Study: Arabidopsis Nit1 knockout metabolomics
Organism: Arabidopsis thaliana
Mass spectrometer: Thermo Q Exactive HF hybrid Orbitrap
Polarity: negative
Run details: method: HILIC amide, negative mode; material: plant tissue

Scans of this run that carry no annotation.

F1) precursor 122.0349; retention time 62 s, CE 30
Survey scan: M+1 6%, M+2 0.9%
[57.9743,9]
[61.9870,52]
[95.0239,100]
[111.0875,8]
[122.0319,58]

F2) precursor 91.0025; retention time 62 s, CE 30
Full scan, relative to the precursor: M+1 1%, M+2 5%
[50.0023,100]
[57.2217,27]
[67.2454,25]
[79.1359,21]
[80.4909,20]

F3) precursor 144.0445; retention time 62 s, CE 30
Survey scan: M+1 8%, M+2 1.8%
[116.0494,1]
[144.0445,100]

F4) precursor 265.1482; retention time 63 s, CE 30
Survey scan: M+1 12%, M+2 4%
[57.9744,2]
[96.9589,34]
[206.8543,15]
[265.1482,100]

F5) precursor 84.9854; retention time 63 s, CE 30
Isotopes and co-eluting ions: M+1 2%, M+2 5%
[57.9744,100]
[84.9854,6]

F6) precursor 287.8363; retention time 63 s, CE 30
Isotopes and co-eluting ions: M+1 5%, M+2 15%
[57.9744,10]
[165.9160,5]
[229.8607,100]

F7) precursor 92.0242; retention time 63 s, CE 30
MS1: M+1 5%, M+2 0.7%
[65.0132,100]
[92.0242,58]

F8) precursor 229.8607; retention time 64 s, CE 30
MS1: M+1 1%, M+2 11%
[57.9744,75]
[165.9160,28]
[229.8607,100]

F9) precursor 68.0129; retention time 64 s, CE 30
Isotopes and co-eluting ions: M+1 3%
[50.0023,69]
[65.9972,4]
[68.0129,100]

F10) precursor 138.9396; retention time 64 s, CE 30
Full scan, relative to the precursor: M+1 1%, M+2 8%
[57.9743,100]
[76.4806,5]
[109.0799,5]

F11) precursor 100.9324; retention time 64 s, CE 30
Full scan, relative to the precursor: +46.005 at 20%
[68.7056,2]
[72.2537,2]
[75.6544,2]
[75.7933,2]
[85.2491,2]
[100.9324,100]

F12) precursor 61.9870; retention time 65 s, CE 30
[61.9870,100]

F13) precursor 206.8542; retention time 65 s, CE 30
[57.9744,100]
[206.8544,67]

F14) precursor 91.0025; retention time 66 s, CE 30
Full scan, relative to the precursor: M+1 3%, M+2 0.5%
[50.0024,100]
[69.9936,61]
[75.0362,61]

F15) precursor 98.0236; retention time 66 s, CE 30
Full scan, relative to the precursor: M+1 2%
[50.3578,35]
[61.6367,42]
[89.5541,45]
[98.0237,100]

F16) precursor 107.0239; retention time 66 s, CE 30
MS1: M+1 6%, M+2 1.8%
[64.1169,25]
[80.6018,24]
[107.0240,100]

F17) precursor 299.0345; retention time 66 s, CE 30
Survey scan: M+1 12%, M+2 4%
[79.9561,13]
[96.9589,100]
[299.0347,61]

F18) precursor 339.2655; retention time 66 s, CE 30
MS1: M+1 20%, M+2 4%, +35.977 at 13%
[196.1702,5]
[214.1809,100]
[240.1605,43]
[339.2655,47]

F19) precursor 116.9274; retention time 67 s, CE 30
[73.0281,1]
[99.9246,18]
[116.9274,100]

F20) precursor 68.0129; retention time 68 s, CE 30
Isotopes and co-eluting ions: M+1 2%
[50.0023,72]
[65.9973,3]
[68.0129,100]

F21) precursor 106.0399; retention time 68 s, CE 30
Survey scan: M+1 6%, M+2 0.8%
[65.0132,11]
[79.0289,6]
[106.0399,100]

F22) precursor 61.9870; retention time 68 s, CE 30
[61.9870,100]

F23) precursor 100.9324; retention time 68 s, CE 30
[59.0126,16]
[71.0126,6]
[73.0283,21]
[100.9324,100]

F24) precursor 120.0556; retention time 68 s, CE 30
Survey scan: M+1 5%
[61.9871,9]
[120.0556,100]

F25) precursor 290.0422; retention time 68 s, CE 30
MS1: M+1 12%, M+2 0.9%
[89.0135,3]
[90.0215,3]
[91.0290,24]
[145.0034,100]
[263.0311,64]
[290.0429,10]

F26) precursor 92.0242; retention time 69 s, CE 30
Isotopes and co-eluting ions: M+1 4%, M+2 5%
[65.0132,21]
[92.0242,100]

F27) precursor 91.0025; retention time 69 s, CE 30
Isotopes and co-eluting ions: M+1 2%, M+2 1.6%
[59.5453,94]
[61.4627,92]
[74.8048,90]
[84.9482,98]
[88.5714,100]

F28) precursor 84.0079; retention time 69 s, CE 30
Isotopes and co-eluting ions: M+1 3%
[53.5159,12]
[54.6967,12]
[55.9337,12]
[77.8501,12]
[78.4877,10]
[80.2090,11]
[84.0077,100]

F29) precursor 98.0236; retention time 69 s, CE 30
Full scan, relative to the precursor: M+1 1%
[60.5878,18]
[67.2600,19]
[70.0286,20]
[89.6509,18]
[98.0236,100]

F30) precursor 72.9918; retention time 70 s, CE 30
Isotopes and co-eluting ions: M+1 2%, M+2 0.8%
[72.9918,100]

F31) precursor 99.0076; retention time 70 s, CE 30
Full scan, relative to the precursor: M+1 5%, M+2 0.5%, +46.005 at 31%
[71.0126,97]
[99.0076,100]

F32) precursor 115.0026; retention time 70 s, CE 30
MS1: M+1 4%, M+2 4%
[60.0611,5]
[71.0126,63]
[97.9308,8]
[115.0026,100]

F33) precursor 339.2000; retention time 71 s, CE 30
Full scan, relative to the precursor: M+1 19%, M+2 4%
[183.0115,4]
[339.1998,100]

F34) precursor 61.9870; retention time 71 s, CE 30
[61.9870,100]

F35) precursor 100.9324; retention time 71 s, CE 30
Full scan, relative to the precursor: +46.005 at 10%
[59.0124,1]
[68.0783,1]
[73.0281,1]
[100.9324,100]

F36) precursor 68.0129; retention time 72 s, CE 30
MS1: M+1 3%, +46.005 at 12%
[50.0023,76]
[65.9972,2]
[68.0129,100]

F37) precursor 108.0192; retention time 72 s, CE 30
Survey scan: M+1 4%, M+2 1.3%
[65.9972,100]
[108.0192,14]

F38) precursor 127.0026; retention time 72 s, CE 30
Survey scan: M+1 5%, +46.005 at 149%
[55.0176,100]

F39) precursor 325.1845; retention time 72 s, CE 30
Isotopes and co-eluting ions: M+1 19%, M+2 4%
[183.0114,5]
[325.1844,100]

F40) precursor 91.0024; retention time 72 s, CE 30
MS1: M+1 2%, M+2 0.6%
[60.6711,100]
[61.9253,98]
[62.4410,84]
[72.2963,100]

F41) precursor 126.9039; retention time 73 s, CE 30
[126.8760,1]
[126.8807,1]
[126.9039,100]
[126.9260,1]

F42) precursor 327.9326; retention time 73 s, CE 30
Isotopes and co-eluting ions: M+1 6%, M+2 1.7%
[126.9039,100]

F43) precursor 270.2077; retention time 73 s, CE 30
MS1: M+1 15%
[126.9037,3]
[209.1907,18]
[214.1796,2]
[226.2170,1]
[252.1970,4]
[253.1811,24]
[270.2077,100]

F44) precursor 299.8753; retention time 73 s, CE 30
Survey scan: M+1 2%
[126.9039,100]
[254.8174,7]

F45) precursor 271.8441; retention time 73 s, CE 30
[126.9039,100]
[254.8174,11]
[271.8441,11]

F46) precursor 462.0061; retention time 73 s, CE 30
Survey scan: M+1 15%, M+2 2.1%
[126.9039,100]

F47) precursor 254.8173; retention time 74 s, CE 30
[126.9039,100]
[175.0241,6]
[254.8175,15]

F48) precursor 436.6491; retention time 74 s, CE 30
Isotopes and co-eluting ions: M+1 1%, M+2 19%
[126.9040,100]

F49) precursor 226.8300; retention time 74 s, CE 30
[99.9246,34]
[226.8301,100]

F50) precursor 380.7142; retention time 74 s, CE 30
[126.9040,100]
[380.7144,20]

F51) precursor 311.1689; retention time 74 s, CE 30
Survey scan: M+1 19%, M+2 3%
[183.0115,5]
[311.1689,100]

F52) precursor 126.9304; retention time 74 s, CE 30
[126.8816,1]
[126.9040,100]
[126.9327,1]

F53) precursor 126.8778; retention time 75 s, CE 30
[126.8748,1]
[126.9040,100]
[126.9266,1]

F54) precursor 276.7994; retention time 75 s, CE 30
[126.9040,74]
[276.7995,100]

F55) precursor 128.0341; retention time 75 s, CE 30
[85.0029,2]
[111.1173,2]
[123.8397,2]
[128.0343,100]

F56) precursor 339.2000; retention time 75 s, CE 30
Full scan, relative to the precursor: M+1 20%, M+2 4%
[183.0137,1]
[184.0193,2]
[339.2002,100]

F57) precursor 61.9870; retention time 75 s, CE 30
[61.9870,100]

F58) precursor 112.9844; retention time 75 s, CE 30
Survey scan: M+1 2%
[68.9944,100]
[112.9845,4]

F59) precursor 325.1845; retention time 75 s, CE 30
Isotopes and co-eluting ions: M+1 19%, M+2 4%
[183.0111,1]
[184.0193,2]
[325.1844,100]

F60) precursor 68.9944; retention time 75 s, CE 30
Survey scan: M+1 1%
[68.9945,100]
